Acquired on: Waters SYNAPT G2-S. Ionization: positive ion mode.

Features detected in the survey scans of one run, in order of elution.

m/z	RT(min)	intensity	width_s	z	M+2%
333.299	13.03	2.7e2	2	-	-
813.617	13.03	2.6e2	3	-	-
277.238	13.03	2.4e2	4	-	-
903.711	13.03	2.2e2	3	-	-
204.110	13.04	3.0e2	6	-	-
598.496	13.04	2.3e2	4	-	-
540.462	13.05	4.2e2	3	-	-
790.553	13.05	3.9e2	3	-	-
419.333	13.05	3.3e2	6	-	-
817.566	13.05	2.6e2	4	-	-
845.566	13.05	2.6e2	2	-	-
827.595	13.05	2.5e2	2	-	-
797.625	13.05	4.9e2	4	-	-
603.543	13.05	4.6e2	4	-	-
672.532	13.05	4.5e2	5	-	-
522.605	13.05	3.7e2	4	-	-
702.530	13.05	3.5e2	2	-	-
551.520	13.05	2.9e2	4	-	-
617.521	13.05	2.8e2	4	-	-
925.711	13.05	4.3e2	7	-	-
772.613	13.05	4.1e2	14	-	-
591.509	13.05	3.0e2	9	-	-
951.721	13.05	2.9e2	6	-	-
941.706	13.05	2.8e2	3	-	-
957.681	13.05	2.5e2	2	-	-
301.306	13.06	4.4e2	4	-	-
955.707	13.06	4.3e2	5	-	-
468.400	13.06	4.0e2	5	-	-
716.553	13.06	3.3e2	5	-	-
551.343	13.06	3.1e2	5	-	-
407.358	13.06	3.0e2	2	-	-
452.410	13.06	2.7e2	2	-	-
632.572	13.06	2.6e2	2	-	-
491.390	13.06	2.6e2	4	-	-
393.327	13.06	4.5e2	4	-	-
615.510	13.06	3.4e2	4	-	-
815.599	13.06	2.6e2	5	-	-
788.598	13.06	2.5e2	5	-	-
943.695	13.07	4.2e2	3	-	-
622.805	13.07	3.8e2	3	-	-
615.502	13.07	3.7e2	4	-	-
923.687	13.07	3.6e2	6	-	-
282.302	13.07	3.2e2	8	-	-
599.513	13.07	3.1e2	5	-	-
733.542	13.07	2.6e2	2	-	-
937.734	13.07	4.6e2	3	-	-
959.717	13.07	3.5e2	3	-	-
367.356	13.07	3.2e2	2	-	-
329.339	13.07	3.1e2	9	-	-
944.710	13.07	3.0e2	3	-	-
645.507	13.07	2.5e2	6	-	-
327.255	13.07	2.3e2	5	-	-
443.351	13.07	2.2e2	1	-	-
926.687	13.07	4.9e2	1	1	-
443.329	13.07	3.6e2	3	-	-
819.644	13.07	3.1e2	4	-	-
881.680	13.07	3.1e2	2	-	-
769.592	13.07	3.0e2	4	-	-
1158.781	13.07	3.0e2	4	-	-
730.939	13.07	2.7e2	2	-	-
663.459	13.07	2.4e2	2	-	-
515.280	13.07	2.4e2	2	-	-
873.612	13.07	2.4e2	2	-	-
575.514	13.08	5.1e2	13	-	-
941.696	13.08	4.1e2	3	-	-
399.270	13.08	3.6e2	4	-	-
381.272	13.08	3.4e2	3	-	-
589.489	13.08	3.2e2	5	-	-
942.724	13.08	3.2e2	3	-	-
415.340	13.08	2.5e2	3	-	-
403.380	13.08	2.5e2	2	-	-
369.374	13.08	5.4e2	2	-	-
913.733	13.08	5.1e2	8	-	-
139.146	13.08	3.2e2	5	-	-
449.395	13.08	3.0e2	6	-	-
760.577	13.08	3.0e2	10	-	-
647.347	13.08	2.4e2	3	-	-
579.338	13.09	5.2e2	2	-	-
124.109	13.09	5.0e2	2	-	-
372.368	13.09	4.5e2	7	-	-
343.318	13.09	3.8e2	8	-	-
399.266	13.09	3.7e2	2	-	-
672.542	13.09	3.5e2	3	-	-
901.693	13.09	3.1e2	1	-	-
957.669	13.09	2.7e2	2	-	-
468.393	13.09	2.3e2	2	-	-
465.376	13.09	4.0e2	2	-	-
491.391	13.09	3.2e2	2	-	-
494.405	13.09	3.2e2	3	-	-
814.595	13.09	3.0e2	2	-	-
503.390	13.09	2.9e2	4	-	-
595.272	13.09	2.8e2	3	-	-
547.417	13.09	2.4e2	3	-	-
404.343	13.09	2.3e2	4	-	-
957.744	13.09	2.3e2	5	-	-
883.694	13.10	4.5e2	4	-	-
578.537	13.10	3.8e2	3	-	-
341.287	13.10	2.8e2	5	-	-
623.304	13.10	2.6e2	3	-	-
413.343	13.10	2.4e2	6	-	-
